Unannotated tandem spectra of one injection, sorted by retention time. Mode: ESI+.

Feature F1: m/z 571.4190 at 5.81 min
89.0586 11
119.0833 16
137.1019 9
143.0776 8
149.1268 9
171.1044 9
177.1130 14
183.1326 8
189.1249 14
195.0558 12
211.1335 10
217.1012 9
263.2454 8
273.1942 22
279.2250 11
281.2460 22
312.2972 8
339.3241 9
358.2651 9
366.3354 8
367.3332 10
381.2921 8
383.3244 9
411.3726 14
421.3562 8
423.3624 17
452.3723 10
459.2734 8
538.4206 11
550.4410 8
552.4823 13
553.4370 10
555.4432 21
568.4249 37
569.4356 226
571.4193 999

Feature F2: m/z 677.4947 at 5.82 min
87.0385 132
99.0774 292
101.0916 101
108.0826 826
115.0709 270
117.0884 999
137.1049 597
144.0742 79
157.1203 249
166.1248 495
175.1322 838
189.0905 196
195.1463 95
204.1539 320
231.1621 111
233.1745 857
234.1779 176
249.1121 117
262.1977 356
291.1595 132
291.2175 297
291.7173 96
295.1930 78
309.2254 148
323.1876 89
329.2501 78
349.2622 144
367.2723 199
383.2141 118
425.3118 218
483.3657 91
601.3867 155
674.4611 118
674.5257 76
675.4484 323
675.4678 327

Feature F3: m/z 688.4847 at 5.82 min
99.0766 49
115.0724 31
117.0883 83
157.1017 36
175.1336 50
185.1140 34
186.1224 124
215.1456 91
233.1737 42
244.1640 45
273.1887 74
313.0207 45
389.2540 44
447.2934 58
505.3360 59
563.3782 38
621.4170 37
679.4598 41
685.4872 97
686.4493 999
686.9503 679

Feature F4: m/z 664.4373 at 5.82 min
89.0546 11
133.0846 16
137.1038 8
147.0585 8
155.0988 8
166.0882 11
177.1133 18
178.1153 8
188.1016 15
189.0878 8
210.1183 10
221.1374 10
254.1458 11
265.1708 7
277.1388 11
353.2673 8
358.2729 9
446.2885 7
559.3863 10
560.3846 10
561.3865 16
649.4454 7
649.4897 6
653.4477 18
653.9261 8
653.9618 7
654.4436 8
661.4040 17
661.4669 42
661.9556 67
662.3901 14
662.4595 86
664.4364 999

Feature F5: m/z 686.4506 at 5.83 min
81.0271 49
99.0763 35
115.0723 76
117.0884 84
133.0827 49
157.1009 72
157.1180 54
175.1301 93
185.1142 54
186.1242 166
215.1440 130
233.1770 62
244.1664 111
272.1800 48
273.1854 102
295.0064 58
302.2093 61
311.2237 43
331.2256 40
387.2369 42
389.2535 57
421.3476 36
429.2530 46
447.2946 112
448.2970 37
505.3366 76
506.3309 37
563.3728 66
621.4156 71
680.4657 45
683.4385 46
683.5004 86
683.9745 67
684.4152 38
684.4714 83
686.4480 999

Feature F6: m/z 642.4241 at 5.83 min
89.0549 13
95.0815 6
102.0617 7
117.0889 6
133.0843 15
144.0753 9
166.0894 11
177.1097 13
188.1075 8
217.1104 9
221.1425 6
265.1654 6
276.1556 6
291.1931 20
297.3155 5
298.1694 8
358.2716 7
387.2368 10
421.3994 5
425.3366 6
455.3475 5
455.3664 5
467.3760 6
505.2874 11
523.3978 7
627.4689 7
631.4334 20
632.4388 11
639.3972 8
639.4435 35
639.9472 55
640.4430 39
640.5256 9
642.4236 999

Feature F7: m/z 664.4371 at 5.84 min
87.0397 29
115.0730 11
117.0891 31
133.0837 14
137.1014 10
143.1062 12
144.0754 30
177.1089 12
188.1032 12
207.1352 10
211.1794 12
227.1298 15
243.1208 16
293.2053 13
311.2957 13
333.2097 16
347.1748 11
380.2802 12
423.3564 13
560.3995 15
561.3939 27
562.3889 14
619.4257 11
631.4339 20
647.5026 11
649.4722 11
651.4840 14
653.4457 26
653.9650 18
660.4908 11
661.4324 50
661.4827 43
661.9127 14
661.9595 50
662.4663 110
664.4383 999

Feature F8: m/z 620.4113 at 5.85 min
89.0536 12
133.0840 13
144.0748 9
177.1104 22
229.9216 11
245.9379 17
246.9204 11
247.9330 12
267.9412 19
269.9368 14
274.9284 10
287.9470 21
288.9345 15
289.9429 17
291.9395 10
311.9440 13
329.9595 15
331.9545 36
351.9597 24
371.9699 11
393.9726 35
413.9724 32
415.9730 23
455.9836 39
475.9934 30
477.9915 63
540.0059 193
541.0105 20
558.0181 55
609.4171 19
609.9250 17
617.4488 27
617.9288 35
618.4313 39
618.4789 12
620.4114 999

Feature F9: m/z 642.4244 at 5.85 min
89.0593 17
101.0569 17
117.0936 29
144.0719 12
149.1034 12
155.1039 13
166.0891 37
167.1035 13
168.1059 14
188.1048 14
193.1181 16
217.1056 16
263.1960 13
285.2057 17
291.1968 22
313.2729 32
336.2552 13
337.1041 14
369.2320 13
385.2184 16
423.3609 19
453.3387 15
455.3792 16
467.3774 16
587.4006 13
623.4656 17
623.5138 19
625.4922 18
631.9293 24
632.4343 23
639.4004 28
639.4408 20
639.4815 41
639.9424 93
640.4447 67
642.4249 999

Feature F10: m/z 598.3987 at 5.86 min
89.0563 23
133.0829 20
144.0747 5
166.0909 10
174.1118 5
177.1095 10
188.1018 7
210.1147 8
221.1431 8
358.2766 5
417.3059 8
421.3453 15
422.3470 9
423.3597 20
424.3173 5
577.4831 10
578.5057 6
580.5232 7
587.4037 15
587.9092 15
595.4389 9
595.4764 8
595.9216 22
596.4213 23
598.3979 999

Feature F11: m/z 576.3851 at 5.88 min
83.0802 10
85.0946 8
89.0556 21
125.0931 7
133.0842 24
155.1029 6
166.0844 6
167.1079 6
169.1219 6
169.1557 6
177.1114 10
210.1184 9
221.1353 6
227.1775 6
254.1453 10
263.2409 15
265.2488 8
277.2193 17
279.2324 22
281.2495 18
295.2247 8
297.2445 6
299.2598 26
395.2215 6
403.3547 6
438.3632 9
439.2581 9
440.2488 7
555.4270 7
561.4896 14
565.3968 12
565.8976 14
573.4089 18
573.9084 20
574.4160 27
576.3851 999

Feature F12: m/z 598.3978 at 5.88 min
127.0727 15
133.0834 23
139.0747 18
163.0743 19
167.0664 19
183.1018 24
273.1880 31
279.2349 29
281.2505 19
293.1719 21
295.2294 25
297.2480 17
311.2596 42
347.2167 16
357.0850 16
410.3539 25
423.3650 44
424.3662 19
433.3028 18
461.2711 17
560.5239 20
565.4030 16
577.4621 26
578.4989 29
579.5156 21
583.4368 23
587.4085 42
587.9065 29
595.3639 17
595.4132 49
595.4602 43
595.4996 23
595.9187 58
596.3710 29
596.4289 55
598.3981 999

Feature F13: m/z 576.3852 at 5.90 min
95.0838 58
97.0957 74
109.0951 46
121.0977 39
133.0858 54
139.1173 33
165.1261 35
171.1051 51
173.1133 51
179.1431 60
189.1140 36
249.2178 68
260.2105 34
265.2553 51
277.2163 228
278.2198 47
280.2355 33
281.2517 100
295.2274 171
296.2324 45
297.2351 54
299.2618 127
377.2157 35
405.3555 57
421.2398 35
472.3343 58
473.3337 45
555.4271 40
557.4456 34
559.4849 38
561.4689 54
573.3757 56
573.4159 80
573.9030 48
574.4106 106
576.3871 999

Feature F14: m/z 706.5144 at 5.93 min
87.0403 235
99.0778 222
101.0921 169
108.0827 636
115.0732 274
117.0875 624
118.0939 57
137.1048 377
157.1196 227
159.1352 117
166.1257 290
173.1161 80
175.1311 785
176.1299 60
195.1488 265
204.1521 520
215.1657 93
233.1740 999
234.1798 64
262.1960 320
291.2152 350
291.7195 132
309.2262 78
337.1046 65
349.2572 101
367.2721 102
425.3121 115
483.3527 74
599.4340 57
702.4554 134
702.9506 731
703.4614 440
703.5192 234
703.9545 176
704.4752 96
704.5015 98

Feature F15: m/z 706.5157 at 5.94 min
87.0395 197
99.0771 273
101.0922 190
108.0821 656
115.0715 307
117.0879 736
137.1037 950
157.1196 331
159.1338 118
166.1258 296
173.1167 80
175.1311 999
195.1479 158
204.1526 499
215.1546 68
224.1698 144
231.1622 72
233.1747 950
234.1785 93
262.1936 335
291.2177 308
292.2191 69
309.2254 81
320.2322 124
349.2584 142
365.1357 83
367.2645 89
425.3124 240
483.3548 134
541.3940 80
702.4557 74
702.9504 411
703.4593 382
703.9487 76
704.4942 156
704.5403 73

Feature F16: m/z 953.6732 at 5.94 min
177.1099 10
949.6290 6
949.7188 24
950.6149 7
950.7018 11
951.6217 8
951.6806 9
953.6732 999

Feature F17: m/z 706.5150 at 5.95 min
87.0396 273
99.0766 204
101.0942 155
108.0823 658
115.0721 301
117.0879 914
118.0913 123
137.1047 623
157.1195 292
159.1372 105
166.1268 466
173.1160 82
175.1310 999
176.1358 111
195.1488 275
204.1546 454
231.1567 69
233.1750 916
234.1772 69
251.1857 129
262.1955 477
291.2153 223
291.7185 62
292.2181 80
309.2299 109
349.2627 148
367.2691 130
407.2999 88
425.3111 224
483.3484 123
484.3534 65
541.3925 78
702.9526 182
703.4716 176
704.4852 71
704.5256 80

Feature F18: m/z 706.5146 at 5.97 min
87.0399 85
99.0741 108
101.0945 140
108.0826 535
115.0719 226
117.0879 839
133.0852 54
137.1044 489
157.1209 183
158.1225 102
159.1349 76
166.1256 306
173.1175 83
175.1318 999
176.1365 92
195.1478 183
204.1526 348
215.1655 56
233.1741 761
262.1991 296
289.2013 86
291.2182 409
291.7221 87
309.2292 97
320.2368 119
349.2583 129
367.2736 66
407.2970 85
425.3113 103
483.3519 96
541.4081 54
702.9518 157
703.4791 116
703.5241 131
704.5195 100
706.5160 53

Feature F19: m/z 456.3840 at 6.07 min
81.0654 21
95.0826 15
96.0776 20
98.0924 27
122.0923 26
123.0973 12
137.1279 13
138.1254 32
140.1045 193
141.0854 19
141.1073 12
149.1307 19
154.1206 15
155.1033 21
166.1594 31
175.1507 12
182.1502 12
196.1306 45
215.1794 12
264.2656 11
278.2088 13
320.2565 38
374.3077 15
397.3488 39
399.3537 14
406.3745 27
407.3625 11
421.3475 13
436.3805 330
437.3829 116
438.3779 57
439.3117 14
439.3545 27
440.3715 15
454.3920 134
456.3845 999

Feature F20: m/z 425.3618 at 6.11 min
109.0982 7
121.0973 9
123.1132 11
137.1285 13
147.1132 10
149.1308 10
159.1147 10
161.1301 8
163.1465 8
171.1174 8
173.1305 18
175.1117 30
175.1454 8
177.1574 7
180.9861 13
187.1527 9
189.1612 9
201.1634 12
203.1813 8
215.1419 7
215.1788 10
217.1944 7
229.1565 7
241.2006 7
253.1993 8
255.2105 7
275.2745 8
313.2894 10
331.2959 8
383.3674 8
393.3508 39
407.3621 11
409.3418 7
411.3637 88
423.3601 29
425.3609 999

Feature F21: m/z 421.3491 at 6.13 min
85.0981 205
89.0550 120
111.1152 53
121.0971 47
127.1454 239
135.0744 66
149.0211 435
150.0243 111
161.0945 49
163.1501 83
167.0326 163
167.1418 54
173.1338 94
179.1453 58
180.9917 106
189.1636 98
191.1782 140
203.1390 73
203.1717 49
217.1572 133
221.1498 54
225.1711 54
239.1514 89
243.1759 90
259.2442 49
327.2699 54
341.3385 55
359.3530 47
375.3570 109
376.3658 76
385.3466 67
403.3559 295
404.3751 74
419.2867 83
419.3416 125
421.3553 999

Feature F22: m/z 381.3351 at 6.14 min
95.0899 41
97.0575 48
97.0966 55
123.1143 52
139.1423 45
140.1046 78
143.1034 32
154.0861 34
159.1188 34
161.1276 30
167.1416 52
181.0460 39
185.0654 32
188.0502 62
189.1652 30
193.1167 28
205.1543 45
207.1325 41
213.1649 75
219.1630 39
229.1962 37
247.2453 37
258.2272 30
283.2481 30
295.2057 48
307.1556 36
327.2826 30
339.2671 45
364.3242 39
365.3422 37
365.4273 32
374.9930 57
377.4509 30
379.2968 66
381.3373 999

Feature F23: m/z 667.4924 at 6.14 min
109.0982 30
117.0824 31
149.1310 32
163.1425 41
177.1142 37
185.1537 35
191.1070 40
195.1408 30
205.1258 34
221.1495 32
227.1273 84
234.1675 35
245.1364 73
285.2317 31
311.2993 39
313.2654 38
327.2120 36
339.3243 69
341.3048 30
387.2634 38
405.3537 63
421.3430 33
423.3623 999
424.3598 344
425.3693 123
650.5098 30
664.4797 105
665.2436 38
665.4346 83
665.4899 141

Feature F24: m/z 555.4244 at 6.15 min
133.0854 14
183.0999 17
189.0927 11
193.1269 12
207.1349 14
213.2106 11
220.1373 14
233.1701 13
235.1668 16
238.1197 11
240.1432 13
257.2003 14
260.2417 11
277.2180 20
278.2173 16
279.2179 11
295.2356 12
296.1960 16
382.3233 14
471.3619 11
472.3687 35
473.3689 30
516.4779 11
518.4108 11
538.4505 18
539.3614 11
539.4487 15
551.6349 19
552.4319 33
552.4998 20
552.6330 63
552.6852 11
553.3060 17
553.4436 146
553.6363 16
555.4240 999

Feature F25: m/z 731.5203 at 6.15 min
81.0275 124
87.0402 139
99.0781 79
108.0827 303
117.0872 146
133.0827 68
137.1046 117
157.1221 112
159.1475 81
166.1271 81
175.1300 303
177.1181 82
195.1499 139
200.1205 75
206.1425 81
215.1634 75
229.1417 92
233.1732 102
273.1954 73
291.2252 145
389.2495 90
398.2745 70
421.3437 81
505.3326 92
589.4268 195
621.4469 73
631.4418 900
632.4376 363
633.4550 104
699.4998 86
700.5033 103
727.5703 263
728.5640 518
729.4537 86
729.5501 453
731.5280 999

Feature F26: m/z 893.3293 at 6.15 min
113.0576 34
117.0871 50
149.0607 34
160.1179 34
171.1122 47
183.0940 35
207.1090 37
227.1465 35
235.1121 36
239.1286 44
247.8310 34
299.0612 55
307.2640 39
311.1394 34
340.2505 39
351.2105 40
355.0648 37
407.2694 40
429.3678 35
471.3106 236
472.3136 55
477.2646 37
477.3609 59
513.2226 40
521.4241 35
535.3049 36
541.3851 34
548.3937 53
597.4542 45
679.4608 35
889.6600 132
890.6112 68
891.5682 94
891.6257 133
891.6658 106
893.3271 999

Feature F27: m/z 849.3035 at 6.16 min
147.1125 30
173.0965 25
177.1108 34
217.1063 23
231.1591 25
253.1882 23
259.1994 25
261.1628 27
291.2152 28
295.2321 30
307.3587 25
325.2730 25
365.1993 25
367.2186 24
423.3625 31
429.3723 23
430.3774 29
436.3379 26
537.2849 23
553.4365 71
554.4364 28
563.3763 35
686.5930 23
738.9808 27
805.1105 24
830.6833 27
844.5651 38
845.5873 127
845.7006 34
846.0698 24
846.3941 25
846.5847 97
847.3417 40
847.5466 61
847.6146 159
849.3036 999

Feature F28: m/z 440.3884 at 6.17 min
85.0991 84
107.0811 166
109.0979 166
123.1151 352
124.1242 93
147.1154 225
149.1319 157
151.0764 77
161.1362 139
165.1216 82
166.1253 79
174.1350 86
176.1530 84
177.1263 86
194.1497 77
199.1107 118
203.1814 134
205.1972 200
217.1937 132
219.2089 91
222.1859 213
234.1842 136
236.1939 129
237.1453 82
249.1835 93
257.2257 143
269.2263 164
271.2440 125
405.3577 104
422.3693 93
424.3611 173
425.3755 184
437.3504 79
438.3391 229
438.3587 218
440.3890 999

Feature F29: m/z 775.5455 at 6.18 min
99.0776 399
101.0927 247
117.0894 458
133.0815 260
157.1046 343
157.1203 331
175.1316 467
185.1165 241
186.1213 919
215.1485 817
243.1544 374
244.1669 733
273.1889 498
293.2132 309
302.2126 383
302.7141 353
311.1794 269
331.2250 278
332.2351 254
337.1054 334
360.2531 334
387.2367 359
389.2517 659
390.2557 244
447.2939 999
504.3275 269
505.3411 312
563.3764 588
621.4233 306
622.4245 297
679.4700 844
737.4999 411
771.5927 411
772.4943 368
772.5905 476
773.5748 637

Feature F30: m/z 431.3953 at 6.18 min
81.0652 51
97.0977 33
109.0980 67
111.1144 37
123.1127 45
131.0822 40
135.1160 75
145.0940 34
149.1339 56
151.1458 52
159.1148 114
173.1318 49
177.1252 41
189.1639 46
199.1445 45
201.1642 73
213.1640 42
214.1718 45
233.2264 36
241.1953 121
255.2089 45
271.2027 60
297.2664 43
311.2956 72
313.2511 33
315.2657 62
383.3720 83
393.3553 122
394.3501 46
395.3699 393
396.3817 75
411.3642 293
412.3640 64
413.3767 594
414.3804 146
429.3723 999

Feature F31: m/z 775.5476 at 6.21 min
81.0267 268
99.0785 242
101.0932 220
115.0711 216
117.0879 691
157.1047 214
157.1191 266
175.1318 570
185.1148 222
186.1228 999
206.1382 135
214.1376 114
215.1442 539
233.1741 279
244.1671 419
273.1871 586
291.2214 166
302.2086 552
331.2225 176
387.2324 137
389.2500 200
445.2783 106
447.2930 342
503.3245 138
505.3377 344
506.3474 139
563.3769 358
621.4216 303
677.4482 116
679.4616 275
737.5021 145
738.4963 197
755.5917 103
771.5918 107
772.0190 110
773.5546 207

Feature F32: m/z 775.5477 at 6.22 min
81.0271 305
99.0772 497
115.0728 594
117.0875 726
157.1048 310
157.1203 480
175.1329 636
185.1141 305
186.1231 999
214.1367 235
215.1454 890
233.1765 363
235.1642 264
244.1641 843
272.1799 210
273.1889 993
302.2092 573
331.2182 278
360.2483 245
389.2518 751
445.2776 205
447.2953 735
487.3231 205
503.3216 211
505.3373 736
561.3595 396
563.3781 576
621.4172 572
679.4581 478
680.4680 205
735.4973 236
737.5058 384
771.5226 236
772.5172 283
773.5657 277
775.5515 477

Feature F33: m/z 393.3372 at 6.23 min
83.0803 22
85.0975 45
95.0822 55
97.0986 31
111.1130 34
115.0415 33
127.0374 221
129.0520 32
133.0982 23
139.1452 25
141.0500 56
145.1013 60
147.1121 38
149.1248 30
183.1012 114
197.1171 108
211.1337 65
213.1624 61
221.2265 29
225.1487 120
239.1618 88
253.1802 81
255.2195 38
267.1974 106
268.1967 23
275.2700 24
281.2151 67
295.2236 95
299.2751 37
309.2553 50
323.2611 56
324.2541 26
337.2702 112
391.2010 28
391.3935 24
393.3369 999

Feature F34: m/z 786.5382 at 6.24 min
117.0898 12
133.0843 12
157.1026 17
186.1230 15
215.1427 12
233.1716 10
244.1695 15
273.1833 22
280.1946 10
302.2088 21
365.1396 55
366.1398 14
389.2508 11
411.3648 9
439.3257 11
447.3003 13
485.3328 14
486.3294 12
501.2948 11
505.3391 11
561.3563 11
563.3743 10
564.3762 11
604.5438 27
605.5445 22
680.4672 10
767.5922 15
782.5990 9
782.6827 9
783.5945 112
783.6708 11
783.8765 14
784.0573 44
784.5587 62
784.5942 81
786.5387 999

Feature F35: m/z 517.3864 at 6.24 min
90.0205 47
109.0968 32
123.1110 53
129.0513 33
135.1135 49
171.1348 40
172.1501 33
173.1369 32
185.1212 43
185.1467 33
186.1099 34
191.1133 62
198.1129 44
216.1417 36
231.1011 39
233.1151 562
234.1169 53
235.1290 38
237.2025 32
243.1802 34
251.1461 42
283.2437 32
291.1125 36
296.2498 36
324.2616 32
389.2569 59
416.2844 32
441.3701 47
445.2565 73
448.3351 34
460.3301 40
502.4182 33
503.4375 38
514.4154 43
515.3925 337
517.3840 999

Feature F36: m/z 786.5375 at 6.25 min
81.0254 17
87.0436 12
99.0788 12
101.0958 15
117.0896 14
174.1157 11
175.1316 14
186.1219 17
206.1379 14
233.1767 12
244.1730 16
273.1898 29
307.2301 12
311.2926 13
331.2341 12
349.2539 12
365.1355 37
389.2468 18
447.2955 17
456.3612 11
563.3746 15
605.5301 10
621.4310 19
737.5018 11
767.5994 11
782.5706 16
783.5416 73
783.5939 127
783.8713 30
784.0560 47
784.5988 77
785.0211 21
786.5365 999

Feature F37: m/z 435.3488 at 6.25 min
83.0805 44
91.0497 998
92.0544 73
115.0726 84
117.0864 34
131.0865 71
141.1608 33
151.0752 41
267.0918 57
267.2310 88
269.2472 999
270.2489 113
271.2548 46
281.1116 33
415.3935 34
419.3252 35
420.3341 35
433.3048 88

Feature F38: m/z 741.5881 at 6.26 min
85.0598 20
101.0540 16
115.0721 18
117.0915 30
137.1031 21
157.1229 17
158.1280 18
190.1671 15
195.0966 14
242.1486 13
247.8303 18
281.0432 17
296.1257 13
299.0588 37
323.2560 16
359.0234 23
397.3485 31
409.7676 30
428.3589 16
459.2969 17
467.3061 28
497.3395 16
503.1185 18
525.3564 14
582.3981 17
614.4442 14
706.6260 16
726.5992 14
738.4089 17
738.5490 54
738.9967 22
739.1944 15
739.3136 14
739.4379 15
739.5689 410
741.5829 999

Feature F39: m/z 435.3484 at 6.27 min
81.0647 33
85.0973 56
91.0498 787
92.0534 122
115.0712 170
117.0906 37
119.0827 71
131.0831 116
133.0873 64
179.0035 31
213.0063 47
269.2475 999
270.2513 220
415.3795 39
433.3008 106
433.3488 64

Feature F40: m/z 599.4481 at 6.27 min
81.0276 71
101.0926 71
115.1072 115
117.0870 68
167.0747 72
169.0471 67
173.1553 201
213.0743 65
214.1511 123
227.1270 90
231.1980 112
299.2515 68
317.1717 144
319.1855 128
409.3503 72
411.3628 111
427.3155 81
427.3618 78
428.3190 72
457.3503 345
458.3569 146
499.3618 977
500.3651 222
501.3703 72
516.3969 103
517.4009 77
567.4310 87
567.4845 72
578.4416 95
579.5117 76
581.4406 222
582.4506 63
596.4525 64
596.4961 64
597.4626 231
599.4525 999

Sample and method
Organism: Homo sapiens
Instrument: maXis
Clinical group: healthy
Material: skin
Study: DrugMetabolism
